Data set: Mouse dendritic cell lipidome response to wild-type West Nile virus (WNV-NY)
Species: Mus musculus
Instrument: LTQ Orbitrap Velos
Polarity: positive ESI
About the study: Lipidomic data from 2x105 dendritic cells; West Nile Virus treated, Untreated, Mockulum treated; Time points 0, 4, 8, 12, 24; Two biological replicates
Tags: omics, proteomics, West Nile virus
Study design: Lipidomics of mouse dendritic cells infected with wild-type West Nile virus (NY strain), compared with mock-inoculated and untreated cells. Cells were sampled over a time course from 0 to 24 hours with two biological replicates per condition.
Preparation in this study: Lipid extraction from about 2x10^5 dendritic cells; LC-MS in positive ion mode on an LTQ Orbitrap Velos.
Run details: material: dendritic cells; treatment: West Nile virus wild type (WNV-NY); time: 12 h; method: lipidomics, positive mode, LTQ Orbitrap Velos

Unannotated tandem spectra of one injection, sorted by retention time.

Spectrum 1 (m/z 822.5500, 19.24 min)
           MZ    norm. int.
      245.216             9
      263.148            12
      264.135             2
      280.255            44
      281.222            10
      282.296             5
      317.294             2
      318.294             5
      334.198            19
      335.209            19
      336.176            96
      336.806             4
      375.186            20
      376.130             4
      377.230             2
      431.205            36
      432.251             7
      433.328             3
      487.291           100
      488.404            24
      489.234            20
      804.633             2

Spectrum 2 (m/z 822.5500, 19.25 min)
           MZ    norm. int.
      245.102            11
      263.145            11
      264.190             3
      280.210            47
      281.208            11
      282.304             4
      298.349             2
      318.247             8
      334.212            20
      335.307            24
      336.209            91
      375.110            19
      376.205             3
      377.292             4
      431.280            36
      432.282             9
      433.226             4
      487.263           100
      488.283            22
      489.284            18
      681.537             3

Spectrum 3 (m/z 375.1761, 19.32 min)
           MZ    norm. int.
      263.050            41
      319.113           100
      375.176            70

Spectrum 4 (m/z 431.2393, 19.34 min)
           MZ    norm. int.
      263.050            21
      319.113            86
      375.176           100

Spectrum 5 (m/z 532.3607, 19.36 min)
           MZ    norm. int.
      319.112             4
      375.176            93
      431.239           100
      487.303            44
      532.361             8

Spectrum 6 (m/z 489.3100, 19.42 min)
           MZ    norm. int.
      376.217             8
      377.180            12
      432.287            31
      433.260           100

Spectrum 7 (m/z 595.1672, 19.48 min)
           MZ    norm. int.
      215.067             5
      222.984             5
      243.055             3
      271.166            10
      279.070            15
      335.171            34
      388.962            10
      406.979             9
      483.020            18
      509.065            12
      539.086           100
      565.134            61
      595.168             5

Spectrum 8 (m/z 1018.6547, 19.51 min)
           MZ    norm. int.
      531.375            99
      532.375           100
      532.998             3

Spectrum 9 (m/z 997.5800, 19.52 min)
           MZ    norm. int.
      509.313            51
      510.291           100
      511.297            64

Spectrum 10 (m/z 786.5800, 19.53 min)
           MZ    norm. int.
       96.127             5
      111.089             5
      123.118             8
      164.117             6
      166.085             5
      184.075            59
      243.079            12
      244.085            11
      244.141             5
      263.240            10
      282.283            32
      299.142            11
      316.829             5
      319.113            24
      334.989             6
      337.122            17
      338.126            16
      339.130             7
      375.176           100
      376.174            18
      431.244            13
      731.226            21

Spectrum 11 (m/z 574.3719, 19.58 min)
           MZ    norm. int.
      100.073             4
      127.054             4
      164.802             5
      170.884             6
      200.943             5
      337.933             4
      375.177           100
      376.170             7
      395.031             6
      431.238           100
      477.384             5
      487.302            26

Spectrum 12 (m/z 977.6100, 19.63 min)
           MZ    norm. int.
      263.070             4
      264.066             6
      265.095             5
      319.118            13
      320.100             8
      321.086            11
      375.207            22
      376.227            59
      377.148            49
      378.213            24
      379.215             8
      431.190            21
      432.271            40
      433.275            57
      434.206            24
      435.256            10
      487.339            33
      488.318            79
      489.289           100
      490.299            86
      491.316            24
      921.459            17

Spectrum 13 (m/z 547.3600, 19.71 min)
           MZ    norm. int.
      431.360             2
      432.301             6
      486.473             5
      487.320           100
      488.332            26
      491.382             5
      529.389             6
      530.489             2
      538.690             6

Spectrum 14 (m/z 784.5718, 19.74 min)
           MZ    norm. int.
      263.144             3
      280.331             3
      281.198             7
      298.257           100
      487.362             8
      728.494            29
      766.528            31
      767.473             2

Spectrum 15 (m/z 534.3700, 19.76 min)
           MZ    norm. int.
      431.269             5
      432.239            24
      433.227            13
      487.376            12
      488.335           100
      489.316            60

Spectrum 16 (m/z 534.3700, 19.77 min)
           MZ    norm. int.
      431.242             6
      432.259            22
      433.226            12
      487.360            10
      488.318           100
      489.272            67
      489.925             3

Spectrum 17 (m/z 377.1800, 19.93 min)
           MZ    norm. int.
      263.050             2
      264.053             8
      265.055            11
      319.112             3
      320.116            25
      321.119            65
      377.182           100

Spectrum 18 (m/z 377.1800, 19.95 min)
           MZ    norm. int.
      264.119             3
      265.098             2
      319.151            22
      320.124           100
      321.107            61

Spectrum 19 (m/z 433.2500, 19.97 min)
           MZ    norm. int.
       91.055             4
       98.985            12
      133.103             3
      147.118            58
      151.017             5
      159.022             3
      161.134             6
      163.017             7
      189.166             8
      215.145            10
      223.054            14
      226.989             5
      245.000           100
      279.117            13
      319.113             3
      320.116            12
      321.032            34
      321.118            17
      376.180            12
      377.095            52
      377.183            35
      433.254             3

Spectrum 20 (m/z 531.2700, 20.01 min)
           MZ    norm. int.
      375.277             8
      424.194             3
      431.273            25
      448.126             4
      486.560            24
      487.418           100
      488.056            12
      496.337             5

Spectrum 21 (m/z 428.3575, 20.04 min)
           MZ    norm. int.
       98.985           100
      108.123             6
      208.955            28
      305.167             6
      315.193            15
      316.197            18
      341.024             8
      353.852             6
      357.239             8
      359.032            22
      372.057             6
      372.259            29
      376.158            12

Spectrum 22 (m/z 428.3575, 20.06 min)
           MZ    norm. int.
      243.231            23
      296.978             7
      298.002             8
      299.164            87
      300.142             5
      315.137             8
      316.136             9
      319.026            69
      339.265             5
      341.064            55
      353.837             8
      355.082            71
      371.336            57
      372.283           100
      373.297            11
      383.350             8
      392.346             9
      409.739             8
      410.448            27
      411.443            53
      413.371             5
      419.326             4

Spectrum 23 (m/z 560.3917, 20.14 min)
           MZ    norm. int.
      431.365            14
      487.329           100
      504.347             3
      505.274             2
      542.355             3
      543.267            13

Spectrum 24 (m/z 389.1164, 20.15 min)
           MZ    norm. int.
      160.081            21
      198.885            18
      215.085           100
      260.269            18
      333.140            70
      349.826            22
      375.158            54

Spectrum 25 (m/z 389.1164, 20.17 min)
           MZ    norm. int.
      148.963             6
      215.152            19
      263.214             9
      271.189            11
      289.134             6
      296.998             8
      313.058             6
      316.980             9
      325.335             9
      326.806             8
      329.322            24
      331.227            44
      332.176            37
      333.189           100
      343.295            13
      344.347            14
      347.311             7
      353.374             8
      357.197            10
      361.303            19
      371.230            50
      372.311            27

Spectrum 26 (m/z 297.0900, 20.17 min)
           MZ    norm. int.
       93.071             4
       95.087            27
       97.102             5
      109.102            13
      121.102             6
      123.118             5
      133.102             5
      135.081            11
      151.150             7
      153.092             4
      169.160            42
      189.165            13
      207.176            11
      219.213             5
      225.187            23
      233.229             5
      243.213            13
      251.240             5
      261.224            22
      279.235           100
      280.239             7
      281.054            17

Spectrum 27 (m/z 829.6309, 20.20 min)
           MZ    norm. int.
      279.168             2
      341.368             3
      342.256             4
      343.335             5
      370.308             2
      414.184             3
      531.313            67
      532.317           100
      533.352             6
      549.361             3
      587.325             4
      593.417             2
      641.335             2
      686.577             4
      688.617             2
      699.577             3
      754.869             2
      771.754             4
      785.393             3
      811.616             6
      812.482            12
      813.475             5

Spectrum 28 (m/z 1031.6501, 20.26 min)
           MZ    norm. int.
      312.012             3
      485.120             4
      529.160             5
      531.361             2
      544.468             5
      545.485            11
      599.507             3
      695.195             3
      734.364            16
      837.561           100
      890.542             3
      919.479             8
      974.460             4
      975.473            63
      976.307            21
     1009.765             6
     1013.391             9
     1014.702             9

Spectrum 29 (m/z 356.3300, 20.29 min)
           MZ    norm. int.
      268.002             6
      269.981             3
      285.013            37
      286.013           100
      287.010            11
      320.259            25
      340.043             4

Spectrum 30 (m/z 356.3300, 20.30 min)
           MZ    norm. int.
      194.140             2
      246.213             4
      264.260             2
      265.288             2
      266.929            40
      267.998           100
      268.956            34
      269.924             4
      271.062             2
      281.309             3
      282.241            12
      286.038            13
      287.183             3
      311.264             3
      314.253             4
      320.249            51
      321.230             3
      326.060             6
      338.254            14
      339.192            10
      340.205            12
      341.122             6
